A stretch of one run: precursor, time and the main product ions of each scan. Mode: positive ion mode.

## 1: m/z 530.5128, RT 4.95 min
117.091 296
131.105 181
133.087 260
145.101 178
158.124 195
175.096 176
175.935 174
177.111 353
196.116 294
203.104 298
234.143 201
253.906 235
262.915 206
271.929 225
277.100 191
289.857 214
362.201 174
371.134 180
375.878 216
386.887 174
422.175 199
439.800 181
473.785 202
497.988 172
498.507 208
498.980 174
499.018 229
500.511 181
503.769 222
507.503 873
509.996 245
520.023 193
527.795 267
528.317 999
528.641 180
528.831 430

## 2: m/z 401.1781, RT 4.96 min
123.117 169
153.087 97
174.066 161
177.978 120
200.003 139
203.053 93
246.110 235
247.085 125
266.025 138
279.113 131
284.192 156
293.908 110
313.335 82
336.863 90
346.940 98
349.812 153
358.806 161
359.246 136
360.150 212
362.138 113
362.845 141
365.834 154
370.878 157
378.164 999
378.334 98
378.883 135
379.166 133
379.182 167
380.185 130
381.859 146
383.148 125
384.408 118
394.172 123
396.175 297
397.167 139
401.172 131

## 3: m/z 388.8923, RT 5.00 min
151.055 199
180.081 108
238.872 117
241.860 107
251.905 174
253.990 121
254.871 130
255.983 107
262.915 144
274.894 132
279.224 104
296.841 187
298.838 157
303.005 134
310.923 186
314.850 219
315.853 99
316.850 238
317.239 209
319.877 215
324.341 118
329.893 157
332.864 203
334.859 207
335.899 170
351.876 238
352.871 206
357.205 141
360.866 140
368.873 263
369.884 170
370.113 132
370.880 285
371.878 250
372.885 109
388.896 999

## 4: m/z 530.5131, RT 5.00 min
95.008 159
103.082 156
147.106 188
155.021 156
229.918 125
230.084 138
235.142 125
244.899 152
252.910 156
271.920 183
320.941 223
321.849 161
359.108 143
386.847 154
386.998 139
395.477 206
400.371 157
422.809 138
433.940 139
434.860 150
437.783 141
463.233 127
470.839 129
483.256 130
486.138 188
488.796 163
498.486 521
498.915 139
498.995 215
499.490 163
501.006 255
504.132 150
507.501 999
515.114 134
525.200 248
528.807 161

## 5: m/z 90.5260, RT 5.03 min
79.016 603
82.536 284
88.024 999

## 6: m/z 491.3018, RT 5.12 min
81.040 24
89.062 59
103.076 86
115.097 29
129.088 22
131.100 31
187.111 25
191.135 29
213.109 40
215.133 35
222.158 29
232.941 29
284.166 26
299.180 23
319.932 29
407.816 40
421.235 23
431.265 27
453.968 26
456.120 25
460.807 24
461.301 23
465.823 28
477.265 32
488.290 94
488.374 46
488.798 101
489.181 34
489.243 24
489.291 79
491.301 999

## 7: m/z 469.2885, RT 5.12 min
103.073 69
117.091 88
133.086 54
147.102 106
161.117 33
165.098 31
167.096 31
177.110 48
184.119 33
223.136 33
243.895 30
245.150 33
248.130 39
267.054 31
284.155 38
291.107 27
315.181 40
329.203 34
330.385 28
348.208 31
373.223 34
377.861 35
388.889 28
391.136 27
424.171 27
429.433 36
430.843 30
436.271 30
445.272 28
447.259 33
458.296 30
466.282 43
466.783 132
466.866 33
467.289 69
469.287 999

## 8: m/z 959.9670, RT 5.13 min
109.065 62
412.168 20
463.057 11
476.083 28
547.286 50
560.769 48
591.354 54
607.429 46
629.995 60
665.418 34
677.974 33
693.942 21
713.973 37
716.879 68
731.747 56
783.705 40
793.072 34
826.623 13
827.931 35
829.970 30
845.644 28
866.644 52
871.583 11
932.665 44
944.707 42
946.575 33
948.474 26
955.657 46
956.318 12
956.653 64
957.999 56
959.965 999

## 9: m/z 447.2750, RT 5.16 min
89.059 93
133.065 206
147.106 87
158.962 80
161.111 70
161.150 71
196.915 97
226.187 101
235.084 92
253.912 112
261.082 141
261.143 114
271.920 98
305.336 97
320.895 127
339.757 98
351.827 95
366.867 99
367.137 83
375.876 120
394.817 74
400.868 77
408.497 73
415.337 75
421.253 73
422.465 90
424.186 87
427.221 86
429.852 139
430.899 76
435.209 85
438.238 98
444.271 83
444.767 180
445.265 77
447.279 999

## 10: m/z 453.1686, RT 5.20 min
89.059 50
103.073 48
133.087 79
147.102 58
160.082 47
195.094 39
202.111 37
207.050 45
221.063 37
233.131 47
249.220 28
268.140 53
269.228 37
285.353 36
287.117 32
293.017 38
320.866 30
349.814 49
353.986 39
354.087 42
359.880 35
367.831 36
368.069 34
376.363 44
398.797 44
399.258 34
429.856 38
433.498 33
437.200 31
450.190 40
453.169 999

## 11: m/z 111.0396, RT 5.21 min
79.019 372
87.006 481
88.028 603
89.019 193
91.029 999
97.030 396
99.016 490

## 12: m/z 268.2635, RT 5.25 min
149.007 74
194.910 94
195.173 120
212.916 70
214.922 84
230.931 92
231.087 71
233.913 155
248.941 94
249.940 53
252.923 84
260.907 90
266.209 86
268.264 999

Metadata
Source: Homo sapiens
Mass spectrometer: maXis
Run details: extract: ethanol-water 1:1; method: C18 reverse phase, ESI positive, maXis; clinical group: healthy; material: facial skin swab
Study: Shiseido skin samples
